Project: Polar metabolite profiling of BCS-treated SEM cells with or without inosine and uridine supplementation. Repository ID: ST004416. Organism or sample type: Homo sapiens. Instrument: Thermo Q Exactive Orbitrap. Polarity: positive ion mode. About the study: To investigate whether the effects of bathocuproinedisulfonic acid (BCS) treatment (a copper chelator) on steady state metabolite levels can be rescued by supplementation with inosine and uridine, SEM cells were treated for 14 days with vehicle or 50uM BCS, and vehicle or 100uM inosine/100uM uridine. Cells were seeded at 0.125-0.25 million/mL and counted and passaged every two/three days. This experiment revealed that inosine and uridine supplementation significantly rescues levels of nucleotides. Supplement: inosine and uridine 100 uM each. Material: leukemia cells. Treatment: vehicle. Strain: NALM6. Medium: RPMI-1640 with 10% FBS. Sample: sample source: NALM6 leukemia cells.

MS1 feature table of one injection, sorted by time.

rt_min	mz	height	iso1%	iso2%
8.22	97.028	2.7e5	-	-
8.22	72.044	2.6e5	-	-
8.22	304.113	2.4e5	-	-
8.22	611.085	2.2e5	-	-
8.22	160.060	2.2e5	-	-
8.22	277.074	2.2e5	-	-
8.22	377.028	2.0e5	-	-
8.22	376.067	1.9e5	-	-
8.22	667.133	1.9e5	-	-
8.22	167.082	1.8e5	-	-
8.22	158.096	1.5e5	-	-
8.22	204.070	1.5e5	-	-
8.22	144.029	1.4e5	-	-
8.24	159.029	5.5e5	-	-
8.24	253.091	3.7e5	-	-
8.24	125.983	2.4e5	-	-
8.24	163.071	1.5e5	-	-
8.24	147.087	1.3e5	-	-
8.26	133.068	4.9e5	-	-
8.26	142.022	4.3e5	-	-
8.26	214.995	2.0e5	-	-
8.26	323.144	1.7e5	-	-
8.26	131.162	1.6e5	-	-
8.26	189.087	1.5e5	-	-
8.26	525.043	1.5e5	-	-
8.26	354.336	1.3e5	-	-
8.26	230.066	1.1e5	-	-
8.28	134.045	5.6e5	-	-
8.28	329.061	5.4e5	-	-
8.28	293.084	4.2e5	-	-
8.28	190.071	4.2e5	-	-
8.28	255.058	2.3e5	-	-
8.28	197.056	2.0e5	-	-
8.28	115.039	2.0e5	-	-
8.28	244.165	2.0e5	-	-
8.28	321.079	1.9e5	-	-
8.28	258.060	1.8e5	-	-
8.28	389.011	1.3e5	-	-
8.28	182.045	1.3e5	-	-
8.29	399.012	9.1e5	26	-
8.29	166.071	7.4e5	-	-
8.29	373.037	5.8e5	-	-
8.29	245.076	5.7e5	-	-
8.29	113.023	5.6e5	-	-
8.29	321.092	4.8e5	-	-
8.29	324.092	4.0e5	-	-
8.29	398.017	3.0e5	-	-
8.29	323.060	2.8e5	-	-
8.29	567.056	2.7e5	-	-
8.29	428.175	1.8e5	-	-
8.29	240.048	1.5e5	-	-
8.29	303.118	1.4e5	-	-
8.31	237.006	8.4e5	-	-
8.31	486.071	7.4e5	-	-
8.31	87.044	6.0e5	-	-
8.31	416.066	4.9e5	-	-
8.31	239.066	3.5e5	-	-
8.31	276.118	3.3e5	-	-
8.31	340.087	2.8e5	-	-
8.31	433.094	2.6e5	-	-
8.31	758.080	2.1e5	-	-
8.31	485.074	1.8e5	-	-
8.31	310.039	1.6e5	-	-
8.31	272.043	1.6e5	-	-
8.33	74.024	7.9e5	-	-
8.33	276.998	7.9e5	-	-
8.33	255.016	7.8e5	-	-
8.33	347.058	3.8e5	-	-
8.33	435.020	3.7e5	-	-
8.33	157.061	3.2e5	-	-
8.33	743.088	3.1e5	-	-
8.33	145.097	2.8e5	-	-
8.33	213.122	2.7e5	-	-
8.33	320.060	2.3e5	-	-
8.33	285.069	2.2e5	-	-
8.33	461.016	1.9e5	-	-
8.33	508.055	1.5e5	-	-
8.35	257.076	8.9e5	-	-
8.35	375.040	7.7e5	-	-
8.35	134.058	5.1e5	-	-
8.35	459.072	3.4e5	-	-
8.35	264.071	3.1e5	-	-
8.35	71.072	2.3e5	-	-
8.35	430.064	2.3e5	-	-
8.35	338.085	2.1e5	-	-
8.35	399.033	2.0e5	-	-
8.35	211.064	2.0e5	-	-
8.35	413.037	1.9e5	-	-
8.35	303.082	1.8e5	-	-
8.35	195.069	1.8e5	-	-
8.35	375.052	1.7e5	-	-
8.35	370.097	1.3e5	-	-
8.37	393.102	9.4e5	-	-
8.37	88.039	8.0e5	-	-
8.37	342.102	6.9e5	-	-
8.37	492.114	4.0e5	-	-
8.37	252.071	3.9e5	-	-
8.37	385.043	2.8e5	-	-
8.37	415.083	2.4e5	-	-
8.37	633.067	2.0e5	-	-
8.37	102.091	1.9e5	-	-
8.37	435.092	1.8e5	-	-
8.37	284.028	1.6e5	-	-
8.37	270.102	1.4e5	-	-
8.37	188.055	1.4e5	-	-
8.39	252.107	5.6e5	-	-
8.39	436.089	5.1e5	-	-
8.39	133.066	3.9e5	-	-
8.39	133.101	2.6e5	-	-
8.39	444.134	1.6e5	-	-
8.39	461.358	1.5e5	-	-
8.41	184.057	5.3e5	-	-
8.41	551.073	4.8e5	-	-
8.41	130.088	4.2e5	-	-
8.41	71.073	3.6e5	-	-
8.41	176.055	2.3e5	-	-
8.41	251.095	2.1e5	-	-
8.41	70.029	1.9e5	-	-
8.41	376.042	1.8e5	-	-
8.43	86.096	8.0e5	-	-
8.43	155.042	6.5e5	-	-
8.43	106.086	4.2e5	-	-
8.43	420.071	3.2e5	-	-
8.43	227.114	2.4e5	-	-
8.43	166.026	2.3e5	-	-
8.45	89.055	6.2e5	-	-
8.45	172.080	4.3e5	-	-
8.45	172.061	3.8e5	-	-
8.45	154.050	2.8e5	-	-
8.45	498.107	2.8e5	-	-
8.45	394.105	1.8e5	-	-
8.47	368.091	6.3e5	-	-
8.47	130.060	4.7e5	-	-
8.47	166.063	4.1e5	-	-
8.47	80.049	2.7e5	-	-
8.47	119.085	2.7e5	-	-
8.47	130.123	2.5e5	-	-
8.47	367.095	1.9e5	-	-
8.47	85.052	1.7e5	-	-
8.49	130.089	9.2e5	-	-
8.49	130.009	8.7e5	-	-
8.49	331.069	5.8e5	-	-
8.49	107.065	5.7e5	-	-
8.49	153.071	5.3e5	-	-
8.49	222.029	5.0e5	-	-
8.49	339.107	3.8e5	-	-
8.49	80.973	3.7e5	-	-
8.49	445.977	3.1e5	-	-
8.49	194.103	2.8e5	-	-
8.49	395.160	2.6e5	-	-
8.49	620.435	2.6e5	-	-
8.50	85.028	7.3e5	-	-
8.50	148.111	6.5e5	-	-
8.50	136.039	3.0e5	-	-
8.50	130.012	2.3e5	-	-
8.50	566.105	2.2e5	-	-
8.52	184.088	8.2e5	-	-
8.52	399.129	7.3e5	-	-
8.52	148.046	4.5e5	-	-
8.52	507.114	3.7e5	-	-
8.52	75.031	2.9e5	-	-
8.52	375.091	2.8e5	-	-
8.54	86.096	6.8e5	-	-
8.54	186.053	5.0e5	-	-
8.54	146.165	3.8e5	-	-
8.54	397.165	3.5e5	-	-
8.54	426.103	2.3e5	-	-
8.54	708.487	1.8e5	-	-
8.54	91.054	1.4e5	-	-
8.56	400.080	4.0e5	-	-
8.56	120.044	2.1e5	-	-
8.56	482.405	1.7e5	-	-
8.56	485.105	1.7e5	-	-
8.58	198.053	9.2e5	-	-
8.58	130.090	4.7e5	-	-
8.58	409.089	3.9e5	-	-
8.58	392.062	2.7e5	-	-
8.58	442.037	2.5e5	-	-
8.58	242.126	2.4e5	-	-
8.58	79.043	2.0e5	-	-
8.60	427.099	8.4e5	-	-
8.60	345.105	6.6e5	-	-
8.60	117.066	2.6e5	-	-
8.60	216.069	1.9e5	-	-
8.62	267.082	4.2e5	-	-
8.62	184.042	2.9e5	-	-
8.62	114.091	2.5e5	-	-
8.62	692.140	2.0e5	-	-
8.62	100.076	1.3e5	-	-
8.64	160.060	3.9e5	-	-
8.64	720.123	3.4e5	-	-
8.64	377.166	2.0e5	-	-
8.64	150.076	1.7e5	-	-
8.64	262.092	1.6e5	-	-
8.66	281.061	3.9e5	-	-
8.66	327.007	2.8e5	-	-
8.66	576.410	2.7e5	-	-
8.66	337.093	1.9e5	-	-
8.66	300.201	1.8e5	-	-
8.66	184.121	1.7e5	-	-
